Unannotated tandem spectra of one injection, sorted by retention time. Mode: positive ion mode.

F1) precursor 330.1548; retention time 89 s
m/e | abundance
:-: | :-:
145.0378 | 26
186.1015 | 100
207.1968 | 19
258.1703 | 12
270.0272 | 22
271.0172 | 17
272.0781 | 10
311.3276 | 13
312.2123 | 30
313.2299 | 18

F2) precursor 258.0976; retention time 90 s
m/e | abundance
:-: | :-:
185.9896 | 10
197.1918 | 18
198.1275 | 14
200.1496 | 21
217.0234 | 53
220.0541 | 14
223.1501 | 15
240.0828 | 71
241.1890 | 100
244.9226 | 27

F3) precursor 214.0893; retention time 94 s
m/e | abundance
:-: | :-:
84.9801 | 15
123.1415 | 6
142.1411 | 8
155.1410 | 18
158.0546 | 34
167.8984 | 11
172.0518 | 19
173.0072 | 18
195.2170 | 11
196.2090 | 100

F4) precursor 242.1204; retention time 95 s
m/e | abundance
:-: | :-:
81.0132 | 12
124.1004 | 15
180.1825 | 13
182.1251 | 70
196.2401 | 34
198.1466 | 32
200.0819 | 31
214.7968 | 8
224.1604 | 100
225.1748 | 12

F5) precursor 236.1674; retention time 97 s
m/e | abundance
:-: | :-:
104.0717 | 100
159.1327 | 4
171.1957 | 12
195.0463 | 2
218.1725 | 16

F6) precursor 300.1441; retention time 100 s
m/e | abundance
:-: | :-:
211.1189 | 16
215.0043 | 23
232.1814 | 17
240.1170 | 16
240.9937 | 12
242.2283 | 21
256.1002 | 17
258.2347 | 15
282.1411 | 100
283.1537 | 96

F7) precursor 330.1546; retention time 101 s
m/e | abundance
:-: | :-:
145.1773 | 33
186.0676 | 100
207.0930 | 20
254.1436 | 20
258.1296 | 24
270.1571 | 32
271.1476 | 40
295.0189 | 20
312.1357 | 53
313.0994 | 42

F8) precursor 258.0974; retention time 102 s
m/e | abundance
:-: | :-:
168.0939 | 9
172.9385 | 7
183.1967 | 21
198.1736 | 9
199.0118 | 10
215.9434 | 9
216.9083 | 39
226.1168 | 8
240.0330 | 100
241.1942 | 89

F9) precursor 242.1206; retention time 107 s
m/e | abundance
:-: | :-:
88.0643 | 23
170.1152 | 22
182.0448 | 100
183.1854 | 30
197.9211 | 18
200.0405 | 62
200.9574 | 30
202.0322 | 17
224.2661 | 72
225.2327 | 36

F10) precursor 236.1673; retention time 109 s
m/e | abundance
:-: | :-:
104.0550 | 100
159.1548 | 12
171.0478 | 11
218.1031 | 21

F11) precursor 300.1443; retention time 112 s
m/e | abundance
:-: | :-:
168.0735 | 17
214.9308 | 28
240.9023 | 33
242.0570 | 14
254.2377 | 17
255.2050 | 15
257.8218 | 18
258.9715 | 18
282.0608 | 100
283.2018 | 99

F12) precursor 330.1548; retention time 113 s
m/e | abundance
:-: | :-:
186.1284 | 100
207.2375 | 15
238.2471 | 31
244.8586 | 32
252.1214 | 24
258.0703 | 32
270.0397 | 26
271.0172 | 21
294.0598 | 29
313.2025 | 29

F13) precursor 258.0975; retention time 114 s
m/e | abundance
:-: | :-:
186.1646 | 10
197.0505 | 11
198.2006 | 25
214.1078 | 18
216.1397 | 14
217.0168 | 15
219.9594 | 19
223.1644 | 17
240.1051 | 58
241.1181 | 100

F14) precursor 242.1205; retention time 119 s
m/e | abundance
:-: | :-:
81.0502 | 23
137.0995 | 23
167.1996 | 11
182.0344 | 29
186.1705 | 11
197.0865 | 12
200.0775 | 16
201.1065 | 9
224.1878 | 100
225.1659 | 21

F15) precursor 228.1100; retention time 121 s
m/e | abundance
:-: | :-:
123.0286 | 14
158.0260 | 11
165.1039 | 13
168.0647 | 10
169.1177 | 12
175.1779 | 47
182.1246 | 11
193.2201 | 95
210.1019 | 39
211.1972 | 100

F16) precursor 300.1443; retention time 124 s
m/e | abundance
:-: | :-:
152.9968 | 13
199.0536 | 27
226.0108 | 16
241.0566 | 31
241.9633 | 40
255.1926 | 16
264.0316 | 30
276.8409 | 13
282.1950 | 100
283.1780 | 79

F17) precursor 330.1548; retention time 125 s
m/e | abundance
:-: | :-:
186.1280 | 100
207.0552 | 20
270.2437 | 39
270.9343 | 14
272.1045 | 15
273.1433 | 22
294.1800 | 19
311.1103 | 17
312.3708 | 38
313.2521 | 19

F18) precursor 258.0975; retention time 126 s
m/e | abundance
:-: | :-:
168.1525 | 25
178.0705 | 20
181.8777 | 18
186.2215 | 28
198.1304 | 63
214.9479 | 24
217.0215 | 20
240.1525 | 60
241.1169 | 100
241.8286 | 19

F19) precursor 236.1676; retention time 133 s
m/e | abundance
:-: | :-:
87.0476 | 4
104.0299 | 100
131.1122 | 5
159.1700 | 8
171.0801 | 15
194.0944 | 2
208.1825 | 7
218.1584 | 24
219.1036 | 17
219.7565 | 2

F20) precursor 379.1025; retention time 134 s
m/e | abundance
:-: | :-:
133.0857 | 80
133.1682 | 21
195.0407 | 45
222.9166 | 21
268.3105 | 19
321.0511 | 100
330.3446 | 19

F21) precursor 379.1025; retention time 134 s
m/e | abundance
:-: | :-:
266.1632 | 3
320.9877 | 44
333.2183 | 2
343.3412 | 3
346.1780 | 2
347.0988 | 3
360.2195 | 4
361.2090 | 10
362.2932 | 6
370.6985 | 100

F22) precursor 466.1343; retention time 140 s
m/e | abundance
:-: | :-:
114.0661 | 100
127.0154 | 17
179.0468 | 3
197.0575 | 9
227.0681 | 56
353.0763 | 7

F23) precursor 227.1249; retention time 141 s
m/e | abundance
:-: | :-:
101.0596 | 2
114.0661 | 100
125.0958 | 2
127.0154 | 66
167.0437 | 4
179.0470 | 2
209.1282 | 3
210.1852 | 31
227.1263 | 13

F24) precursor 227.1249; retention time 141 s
m/e | abundance
:-: | :-:
114.0631 | 100
127.0117 | 2
208.2508 | 3
209.1228 | 11
210.2033 | 31

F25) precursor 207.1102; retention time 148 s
m/e | abundance
:-: | :-:
109.0988 | 25
123.1662 | 52
131.1073 | 25
133.1137 | 53
143.0391 | 87
147.1719 | 25
151.1602 | 15
164.1740 | 64
175.1392 | 17
189.0426 | 100

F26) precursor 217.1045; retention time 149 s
m/e | abundance
:-: | :-:
134.9645 | 13
153.0629 | 37
154.1761 | 10
155.1611 | 74
157.1054 | 15
173.1326 | 97
184.1912 | 18
185.2347 | 19
188.1358 | 6
199.0037 | 100

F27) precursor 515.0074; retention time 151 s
m/e | abundance
:-: | :-:
104.9921 | 33
186.9954 | 100
268.9985 | 49

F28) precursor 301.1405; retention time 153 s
m/e | abundance
:-: | :-:
166.0838 | 14
218.9861 | 1
219.0972 | 3
241.0809 | 2
241.1142 | 1
245.0775 | 1
255.1124 | 2
258.1311 | 1
283.1088 | 1
301.1444 | 100

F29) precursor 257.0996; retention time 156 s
m/e | abundance
:-: | :-:
126.9953 | 19
140.1413 | 24
155.1172 | 36
159.1066 | 34
175.0829 | 33
193.1700 | 30
197.1835 | 100
225.2337 | 33
239.2017 | 72
240.1718 | 17

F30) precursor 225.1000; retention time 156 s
m/e | abundance
:-: | :-:
121.0372 | 4
150.0638 | 13
165.0633 | 100
166.0471 | 2
179.1119 | 3

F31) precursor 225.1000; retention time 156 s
m/e | abundance
:-: | :-:
83.0061 | 39
121.0747 | 7
150.1301 | 17
165.1306 | 100
166.1365 | 12
179.1939 | 11
193.1534 | 18
197.2294 | 7
207.2369 | 21
208.1515 | 10

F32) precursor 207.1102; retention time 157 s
m/e | abundance
:-: | :-:
121.0676 | 23
123.0517 | 100
131.0899 | 29
143.1708 | 26
149.0562 | 22
161.1209 | 22
165.1328 | 22
175.1290 | 19
179.1509 | 23
189.2265 | 76

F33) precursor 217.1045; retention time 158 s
m/e | abundance
:-: | :-:
111.1427 | 18
114.1159 | 6
125.1044 | 6
128.9465 | 10
153.1333 | 31
155.0028 | 65
173.1683 | 100
175.9503 | 6
180.2163 | 6
199.1282 | 81

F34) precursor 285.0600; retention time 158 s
m/e | abundance
:-: | :-:
104.9921 | 83
120.9661 | 3
197.0777 | 3
203.0654 | 2
203.1741 | 5
210.1217 | 5
215.0581 | 7
225.0359 | 100
225.0835 | 2

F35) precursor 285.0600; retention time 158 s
m/e | abundance
:-: | :-:
104.9854 | 28
202.9888 | 13
225.0064 | 100
227.0472 | 3
241.0754 | 3
253.1820 | 2
267.2433 | 3

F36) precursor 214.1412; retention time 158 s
m/e | abundance
:-: | :-:
150.0890 | 3
153.0636 | 2
214.1413 | 100

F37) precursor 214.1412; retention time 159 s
m/e | abundance
:-: | :-:
112.9660 | 9
139.1600 | 8
150.0295 | 100
157.9762 | 9
170.1303 | 13
171.2061 | 23
178.1022 | 7
186.0386 | 21
195.1652 | 36
197.1651 | 28

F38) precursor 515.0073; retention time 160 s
m/e | abundance
:-: | :-:
104.9921 | 33
186.9955 | 100
268.9986 | 49

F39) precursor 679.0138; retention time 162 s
m/e | abundance
:-: | :-:
104.9920 | 11
186.9953 | 48
268.9983 | 100

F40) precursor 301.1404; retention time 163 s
m/e | abundance
:-: | :-:
128.9534 | 50
219.0978 | 43
245.0781 | 100
255.1571 | 34

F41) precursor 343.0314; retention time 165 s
m/e | abundance
:-: | :-:
154.0602 | 43
197.1437 | 51
198.1036 | 100
211.2007 | 25
255.0370 | 56
261.1327 | 66
268.2112 | 63
282.9900 | 45
311.2365 | 46
325.2023 | 30

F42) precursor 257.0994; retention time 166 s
m/e | abundance
:-: | :-:
118.1564 | 42
140.1313 | 24
155.0485 | 18
159.0724 | 100
193.1675 | 15
197.1053 | 16
225.0295 | 26
229.2643 | 12
239.2246 | 33
240.1210 | 21

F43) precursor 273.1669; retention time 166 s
m/e | abundance
:-: | :-:
110.1312 | 12
133.0892 | 43
185.1686 | 17
186.1868 | 60
209.0898 | 16
227.2577 | 21
241.0620 | 36
245.1435 | 100
255.2343 | 73
256.1060 | 14

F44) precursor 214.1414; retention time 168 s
m/e | abundance
:-: | :-:
150.0831 | 70
152.9139 | 14
158.0653 | 38
168.2133 | 28
170.0922 | 14
172.1932 | 14
182.2044 | 16
195.1429 | 45
196.1010 | 100
197.1945 | 23

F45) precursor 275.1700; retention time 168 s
m/e | abundance
:-: | :-:
125.1068 | 16
133.0236 | 21
193.1254 | 16
215.0843 | 31
229.1978 | 17
239.0645 | 17
242.9165 | 32
247.0811 | 17
257.1047 | 100
258.1011 | 40

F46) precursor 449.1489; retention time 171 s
m/e | abundance
:-: | :-:
260.9926 | 10
337.0238 | 57
393.0866 | 100
449.1469 | 12

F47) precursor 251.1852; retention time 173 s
m/e | abundance
:-: | :-:
59.0584 | 40
101.1126 | 4
115.1238 | 4
117.0557 | 100
130.1564 | 3
135.0683 | 10
175.0978 | 76
193.1212 | 18
215.1946 | 3
233.1568 | 33

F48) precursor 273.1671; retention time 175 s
m/e | abundance
:-: | :-:
133.1018 | 100
191.1102 | 7
209.1015 | 8
213.2398 | 11
215.0587 | 16
227.2316 | 34
241.2880 | 14
255.2012 | 74
256.0975 | 9
257.1545 | 12

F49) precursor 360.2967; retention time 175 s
m/e | abundance
:-: | :-:
192.0657 | 15
193.0718 | 34
210.1855 | 14
216.1321 | 72
217.1382 | 43
227.1484 | 8
227.2120 | 48
228.1543 | 8
270.2166 | 9
290.1547 | 100

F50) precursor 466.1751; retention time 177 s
m/e | abundance
:-: | :-:
337.0238 | 22
393.0864 | 100
449.1477 | 8
466.1773 | 3

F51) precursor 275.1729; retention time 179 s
m/e | abundance
:-: | :-:
203.1209 | 10
215.1103 | 17
217.2324 | 8
229.1668 | 18
232.1602 | 7
239.1201 | 11
243.2118 | 20
247.1916 | 8
257.1582 | 100
258.1221 | 70

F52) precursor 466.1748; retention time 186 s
m/e | abundance
:-: | :-:
337.0233 | 21
393.0861 | 100
449.1482 | 10

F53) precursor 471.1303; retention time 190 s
m/e | abundance
:-: | :-:
345.3620 | 13
381.2765 | 19
411.2969 | 32
413.2130 | 18
427.7370 | 12
435.2526 | 14
439.3100 | 10
453.2348 | 100
454.3127 | 33
462.8263 | 12

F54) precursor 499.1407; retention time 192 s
m/e | abundance
:-: | :-:
189.0312 | 9
198.9922 | 10
213.0080 | 28
245.0939 | 12
331.0863 | 8
387.0163 | 27
387.1491 | 3
443.0787 | 100
499.1416 | 14

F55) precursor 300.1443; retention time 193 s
m/e | abundance
:-: | :-:
146.1317 | 21
169.1099 | 40
240.1952 | 38
254.2487 | 23
257.2539 | 23
259.2750 | 26
268.2341 | 44
272.2273 | 16
282.1340 | 100
283.1944 | 91

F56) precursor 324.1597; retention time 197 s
m/e | abundance
:-: | :-:
99.0359 | 23
261.1115 | 18
263.1346 | 17
265.0933 | 18
279.2490 | 17
289.2315 | 10
291.1531 | 100
292.1803 | 27
306.2127 | 68
307.1409 | 48

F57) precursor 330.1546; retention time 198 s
m/e | abundance
:-: | :-:
186.1379 | 30
256.2233 | 30
258.0617 | 19
270.0780 | 49
289.2432 | 24
294.3452 | 19
298.2702 | 26
311.1784 | 33
312.1917 | 100
313.1672 | 79

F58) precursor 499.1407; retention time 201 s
m/e | abundance
:-: | :-:
189.0311 | 22
198.9921 | 19
213.0079 | 5
245.0937 | 31
387.0159 | 30
443.0784 | 100
499.1404 | 9

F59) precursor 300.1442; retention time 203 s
m/e | abundance
:-: | :-:
230.0822 | 17
237.2609 | 22
240.2598 | 23
241.9097 | 16
257.0885 | 29
264.1570 | 23
265.2354 | 16
268.2840 | 36
282.1485 | 100
283.0884 | 85

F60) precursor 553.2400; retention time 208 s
m/e | abundance
:-: | :-:
490.3294 | 4
493.0288 | 16
495.1097 | 100
495.7465 | 6
509.2104 | 4
517.2256 | 10
521.1788 | 4
523.0091 | 3
535.1455 | 12
536.1957 | 6

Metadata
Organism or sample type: Homo sapiens
Instrument: LTQ Velos ETD
Material: cerebrospinal fluid
Method: lipidomics LC-MS/MS positive mode
Clinical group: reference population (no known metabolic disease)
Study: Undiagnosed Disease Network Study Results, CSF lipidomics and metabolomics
